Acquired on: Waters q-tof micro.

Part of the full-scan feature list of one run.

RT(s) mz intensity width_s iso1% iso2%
266 745.555 2.6e3 2 - -
266 365.262 1.5e3 3 - -
266 488.480 2.0e3 2 38 -
267 832.593 3.7e3 1 - -
267 815.566 2.7e3 2 - -
267 712.500 1.7e3 2 - -
267 856.581 3.0e3 7 - -
267 798.598 1.7e3 1 - -
267 842.574 5.6e3 2 52 -
267 812.536 2.1e3 3 - -
267 830.556 3.7e3 2 - -
267 736.567 1.8e3 2 - -
267 724.530 5.1e3 2 48 -
267 591.536 4.7e3 3 - -
268 762.534 8.4e3 5 - -
268 796.521 5.2e3 4 55 -
268 804.592 4.1e3 2 - -
268 822.533 3.9e3 3 - -
268 693.554 2.7e3 3 - -
268 840.582 2.6e3 2 - -
268 784.878 3.6e3 2 - -
268 641.553 3.0e3 2 - -
268 874.546 1.7e3 2 60 -
268 915.596 1.5e3 2 - -
268 813.536 1.3e3 2 - -
268 655.566 3.5e3 4 51 -
268 712.519 3.2e3 2 - -
268 784.648 5.4e3 2 - -
268 784.844 2.2e3 3 - -
268 823.540 2.1e3 3 52 -
268 785.039 2.0e3 3 - -
268 901.575 1.3e3 1 - -
269 788.602 6.8e3 2 - -
269 784.738 2.5e3 3 - -
269 874.560 2.4e3 2 43 -
269 550.491 1.9e3 3 - -
269 800.540 1.7e3 2 - -
269 798.585 1.7e3 1 - -
269 830.566 1.5e3 2 - -
269 672.497 2.2e3 2 42 -
269 739.540 2.0e3 1 - -
269 617.550 1.8e3 9 - -
269 549.488 4.2e3 4 - -
269 848.546 3.3e3 4 54 -
269 731.605 2.6e3 6 - -
269 900.570 1.3e3 3 - -
269 762.598 1.6e3 2 - -
269 627.544 1.5e3 3 - -
270 758.491 2.1e3 4 - -
270 613.555 1.7e3 3 - -
270 873.589 1.3e3 2 - -
270 912.649 1.5e3 3 - -
271 601.520 6.7e3 5 42 -
271 764.525 6.4e3 5 53 -
271 736.529 1.9e3 3 - -
271 698.511 4.8e3 3 42 -
271 839.557 3.5e3 3 - -
271 800.559 1.7e3 3 - -
271 819.577 6.6e3 1 - -
271 762.552 3.1e3 1 - -
271 844.592 2.3e3 5 - -
271 747.009 7.8e3 1 - -
271 784.511 4.7e3 4 44 55
271 728.525 1.7e3 2 49 -
271 1154.844 1.3e3 3 80 -
272 506.492 9.7e3 2 43 9
272 739.571 2.7e3 3 - -
272 837.555 2.4e3 1 - -
272 524.503 1.6e3 2 - -
272 747.502 1.4e3 1 - -
272 812.533 1.5e3 3 - -
272 757.596 1.3e3 2 - -
272 788.533 1.1e4 5 53 -
272 809.580 2.7e3 2 - -
272 805.628 1.5e3 3 - -
272 704.551 4.8e3 1 - -
272 778.557 2.9e3 2 - -
272 730.523 2.1e3 2 - -
272 799.590 1.9e3 2 - -
272 830.598 1.7e3 2 - -
272 625.520 6.1e3 3 44 -
272 782.556 2.7e3 2 - -
272 609.519 1.9e3 2 - -
273 591.537 5.4e3 2 46 14
273 810.523 3.2e3 5 - -
273 753.553 2.1e3 3 - -
273 726.531 2.1e3 4 - -
273 842.600 3.2e3 3 - -
273 730.562 2.0e3 2 53 -
273 757.606 1.3e3 1 - -
273 806.615 3.4e3 2 - -
273 730.515 2.9e3 2 48 -
273 736.580 2.6e3 2 33 -
273 804.590 6.7e3 3 47 -
273 664.454 4.7e3 2 - -
273 858.568 2.3e3 2 - -
273 603.544 1.5e3 2 - -
274 768.848 3.4e3 2 - -
274 789.546 3.4e3 1 - -
274 843.600 1.4e3 3 - -
274 762.532 6.1e3 4 - -
274 768.880 3.2e3 1 - -
274 937.575 2.0e3 2 47 22
274 769.040 1.6e3 1 - -
274 782.544 1.4e3 2 - -
274 932.623 7.6e3 3 59 22
274 814.543 3.6e3 1 - -
274 933.620 3.5e3 3 47 -
274 839.562 3.4e3 6 - -
274 824.611 1.4e3 3 - -
275 806.554 9.6e3 1 - -
275 591.541 1.8e3 1 - -
275 938.572 1.4e3 2 - -
275 808.571 5.0e3 3 38 -
275 538.519 4.4e3 3 36 -
275 882.599 2.1e3 2 - -
275 718.855 1.8e3 2 - -
275 845.580 1.5e3 6 - -
275 756.532 5.9e3 3 - -
275 757.545 3.0e3 2 - -
275 789.538 2.8e3 2 - -
275 718.819 1.7e3 1 - -
275 823.603 3.6e3 3 - -
275 665.462 2.1e3 2 - -
275 781.594 1.6e3 1 - -
275 900.571 1.4e3 2 73 -
276 540.531 3.8e3 1 52 -
276 731.600 3.6e3 1 - -
276 859.594 3.0e3 2 - -
276 848.558 5.2e3 2 47 -
276 814.546 3.5e3 4 - -
276 911.561 3.3e3 2 58 -
276 844.585 3.1e3 3 - -
276 848.633 1.9e3 3 - -
276 872.559 2.8e3 2 56 58
276 730.568 1.8e3 3 - -
276 810.902 1.7e3 2 - -
276 873.549 1.4e3 2 - -
276 540.537 4.9e3 3 40 -
276 844.605 3.3e3 2 - -
276 522.592 1.9e3 2 47 -
276 575.502 1.4e3 2 - -
276 906.607 1.1e4 2 54 21
277 819.607 4.8e3 2 - -
277 609.552 3.0e3 1 - -
277 912.634 1.4e3 3 - -
277 868.656 1.3e3 3 - -
277 845.619 1.7e3 3 - -
277 510.297 7.0e3 3 33 9
277 704.586 2.7e3 4 - -
277 874.630 2.0e3 6 - -
277 790.518 1.6e3 2 - -
277 716.514 6.5e3 2 43 -
277 874.582 2.1e3 1 - -
277 635.537 1.7e3 3 46 -
278 387.289 5.1e3 3 27 -
278 628.538 2.1e3 5 - -
278 788.487 2.0e3 5 - -
278 540.529 1.5e3 1 - -
278 772.515 1.0e4 5 58 -
278 485.284 4.5e3 3 19 -
278 762.475 2.5e3 3 59 -
278 648.493 1.7e3 2 - -
278 891.601 1.6e3 2 - -
278 783.581 1.5e3 1 - -
278 390.276 4.0e3 5 27 -
278 728.541 3.7e3 2 - -
278 694.576 1.4e3 2 - -
279 844.588 3.2e3 2 50 -
279 678.505 2.6e3 3 38 -
279 912.650 2.2e3 4 69 -
279 822.583 1.7e3 1 67 -
279 627.533 3.8e3 5 - -
279 748.511 3.6e3 3 - -
279 819.628 1.9e3 2 - -
279 791.535 1.7e3 2 - -
279 849.614 1.4e3 2 - -
279 808.568 3.0e3 2 - -
279 839.553 2.4e3 3 - -
279 807.607 8.6e3 2 63 -
279 613.516 3.4e3 3 - -
279 655.571 1.9e3 2 - -
279 802.545 1.9e3 3 - -
279 639.533 1.4e3 3 38 -
279 790.542 4.0e3 4 - -
279 874.572 3.0e3 3 - -
279 779.561 2.0e3 1 - -
279 613.543 1.7e3 2 - -
280 788.583 2.0e3 2 - -
280 819.604 6.6e3 2 - -
280 822.539 3.1e3 3 - -
280 797.590 1.3e3 3 - -
281 815.565 2.4e3 2 83 -
281 875.571 2.0e3 4 - -
281 795.560 4.4e3 1 - -
281 563.504 3.1e3 3 30 -
281 848.611 2.5e3 3 - -
281 887.635 2.3e3 6 - -
281 722.508 2.3e3 5 45 -
281 722.580 2.0e3 3 - -
281 802.588 1.4e3 2 - -
281 589.518 3.4e3 4 51 -
281 733.556 3.3e3 6 - -
281 809.575 2.5e3 2 - -
281 311.258 2.4e3 4 29 -
281 696.491 2.2e3 3 47 -
281 102.128 1.6e3 5 - -
281 874.562 2.1e3 1 - -
282 886.629 4.3e3 6 - -
282 900.569 1.6e3 3 45 -
282 718.716 1.3e3 2 - -
282 824.534 2.0e3 4 63 -
282 338.340 1.4e3 4 - -
282 884.613 2.9e3 3 - -
282 789.563 2.9e3 1 - -
282 522.522 1.8e3 2 37 -
282 709.515 2.1e3 2 - -
282 844.580 1.3e3 3 - -
283 790.553 6.1e3 2 - -
283 788.546 4.4e3 4 57 -
283 838.557 4.0e3 3 78 -
283 579.535 3.4e3 3 46 -
283 849.607 2.2e3 1 - -
283 703.573 2.2e3 4 - -
283 149.023 2.0e3 5 - -
283 874.583 1.6e3 3 - -
283 846.627 6.4e3 2 52 73
283 779.578 5.2e3 4 - -
283 790.569 5.1e3 2 - -
283 887.563 4.3e3 3 51 -
283 816.591 3.2e3 2 - -
283 743.588 2.2e3 2 - -
283 721.504 2.2e3 3 - -
283 889.589 1.7e3 1 - -
283 790.518 1.5e3 3 - -
283 764.550 5.5e3 2 27 -
283 708.511 3.7e3 5 - -
283 850.558 2.8e3 2 50 -
283 802.567 2.4e3 3 - -
283 685.434 1.3e3 4 - -
283 716.554 8.5e3 3 39 -
283 846.634 7.1e3 3 47 66
283 774.536 7.1e3 2 55 -
283 757.593 6.7e3 2 - -
283 840.572 5.5e3 4 46 -
283 611.540 3.5e3 2 45 -
283 839.558 2.2e3 4 - -
283 731.616 1.9e3 2 - -
283 891.592 1.7e3 4 - -
283 801.611 1.5e3 4 37 -
283 800.541 1.4e3 5 - -
283 912.643 1.3e3 3 - -
283 804.586 1.3e3 3 - -
283 796.605 9.4e3 1 - -
283 631.564 3.9e3 4 - -
283 823.608 3.5e3 3 - -
283 788.536 2.7e3 2 - -
283 842.588 2.6e3 2 - -
283 791.592 1.5e3 1 - -
284 748.525 4.9e3 2 49 -
284 585.525 3.8e3 2 46 -
284 836.535 3.1e3 4 54 -
284 841.569 2.9e3 3 - -
284 842.601 2.8e3 3 57 -
284 703.550 1.4e3 2 - -
284 915.599 1.3e3 4 55 -
284 882.607 6.7e3 3 53 -
284 643.566 4.9e3 2 41 -
284 702.538 3.3e3 7 - -
284 611.535 3.2e3 2 48 -
284 888.648 1.5e3 4 45 -
284 797.636 1.5e3 1 - -
284 806.598 1.0e4 2 47 -
284 809.597 6.0e3 2 - -
284 520.507 3.3e3 2 34 -
284 830.511 3.2e3 2 56 -
284 836.523 3.1e3 2 54 -
284 721.598 2.8e3 2 - -
284 655.566 2.3e3 3 45 -
284 903.593 2.2e3 2 - -
284 888.573 2.1e3 1 - -
284 859.605 2.6e3 2 - -
284 586.531 1.8e3 2 - -
285 760.500 2.6e3 1 - -
285 760.651 6.1e3 2 - -
285 739.547 3.0e3 4 - -
285 759.595 1.6e3 2 - -
285 760.417 1.3e3 2 - -
285 676.528 3.6e3 2 45 -
285 790.625 2.6e3 2 - -
285 841.589 2.1e3 1 - -
285 732.585 4.1e3 2 - -
285 790.605 3.8e3 1 - -
286 760.250 1.8e3 2 - -
286 654.554 1.6e3 1 - -
286 839.625 4.7e3 5 - -
286 758.564 4.6e3 1 - -
286 1163.364 1.9e3 2 - -
286 762.104 1.7e3 1 - -
286 802.574 1.4e3 5 - -
287 767.054 1.5e3 2 - -
287 735.220 9.7e3 2 - -
287 736.371 5.1e3 1 - -
287 735.631 4.6e3 2 - -
287 730.581 2.2e3 2 - -
287 735.368 2.0e3 2 - -
287 759.575 1.7e3 2 - -
287 1149.849 1.7e3 2 - -
287 761.651 4.5e3 6 - -
287 735.862 3.0e3 2 23 -
287 735.720 2.1e3 2 - -
287 772.528 2.4e3 2 - -
287 761.493 2.3e3 4 - -
287 716.524 2.0e3 3 31 -
287 814.614 1.9e3 1 - -
287 786.517 1.8e3 2 - -
287 864.633 1.5e3 2 - -
288 786.863 2.9e3 2 - -
288 759.556 2.4e3 2 - -
288 760.124 1.4e3 5 - -
288 716.514 1.4e3 1 - -
288 746.389 1.4e3 1 - -
288 1162.843 1.6e3 2 - -
288 762.749 3.1e3 3 - -
289 761.839 5.9e3 3 105 -
289 761.328 3.2e3 3 - -
289 185.076 1.9e3 6 - -
289 759.601 1.5e3 3 - -
289 780.060 2.2e3 3 - -
289 1162.858 2.0e3 5 91 -
289 109.925 1.5e3 3 - -
289 742.538 7.9e3 3 - -
289 607.392 2.4e3 1 - -
289 730.531 1.6e3 1 - -
289 680.480 6.4e3 2 42 -
289 759.636 1.8e3 2 - -
290 796.563 1.5e3 2 - -
290 738.545 8.8e3 3 44 -
290 718.573 7.8e3 4 44 -
290 743.541 4.2e3 3 - -
290 787.271 4.4e3 2 - -
290 502.498 3.0e3 3 30 -
290 1175.866 3.0e3 6 51 -
290 787.514 1.6e3 2 - -
290 787.123 6.4e3 2 - -
290 777.564 6.1e3 5 - -
290 757.617 3.6e3 4 - -
290 787.428 2.3e3 3 - -
290 773.604 1.5e3 3 - -
290 788.070 1.4e3 2 - -
291 798.537 4.6e3 4 - -
291 760.648 4.6e3 5 - -
291 1175.364 2.9e3 3 - -
291 560.501 2.8e3 3 32 -
291 785.580 2.7e3 6 - -
291 776.559 9.5e3 4 - -
291 772.523 3.1e3 3 - -
291 702.539 2.5e3 3 - -
291 627.539 1.6e3 2 - -
291 832.570 1.6e3 2 - -
292 631.566 4.6e3 5 37 -
292 738.568 2.7e3 2 - -
292 1188.368 2.2e3 2 174 -
292 1162.360 2.0e3 3 - -
292 805.572 1.5e3 3 62 -
292 892.600 1.3e3 3 - -
292 824.555 8.3e3 4 - -
292 760.498 3.0e3 3 - -
292 1176.368 2.9e3 4 - -
292 826.562 1.9e3 3 - -
292 781.564 2.0e3 2 - -
292 703.547 1.7e3 3 - -
292 708.504 1.4e3 3 - -
292 1189.371 2.1e3 4 89 -
292 522.511 1.7e3 1 - -
292 816.586 5.8e3 2 51 -
292 786.515 2.3e3 4 - -
292 833.579 1.4e3 2 - -
293 754.570 4.5e3 3 38 -
293 780.564 3.9e3 3 - -
293 546.525 3.2e3 2 37 -
293 841.578 2.8e3 5 85 -
293 806.579 2.0e3 1 - -
293 816.640 1.9e3 3 - -
293 877.574 1.7e3 3 - -
293 730.529 1.7e3 4 - -
293 800.545 1.5e3 2 - -
293 902.595 1.4e3 2 - -
293 724.525 1.4e3 2 - -
293 850.564 5.3e3 2 42 19
293 742.545 2.5e3 1 - -
293 730.571 2.3e3 3 - -
293 708.515 2.1e3 3 - -
293 748.519 1.7e3 1 - -
293 903.592 1.3e3 2 - -
293 668.618 7.4e3 2 41 -
293 851.632 5.6e3 3 39 -
293 848.618 4.6e3 2 - -
293 825.558 4.1e3 4 46 -
293 888.647 7.6e3 3 55 -
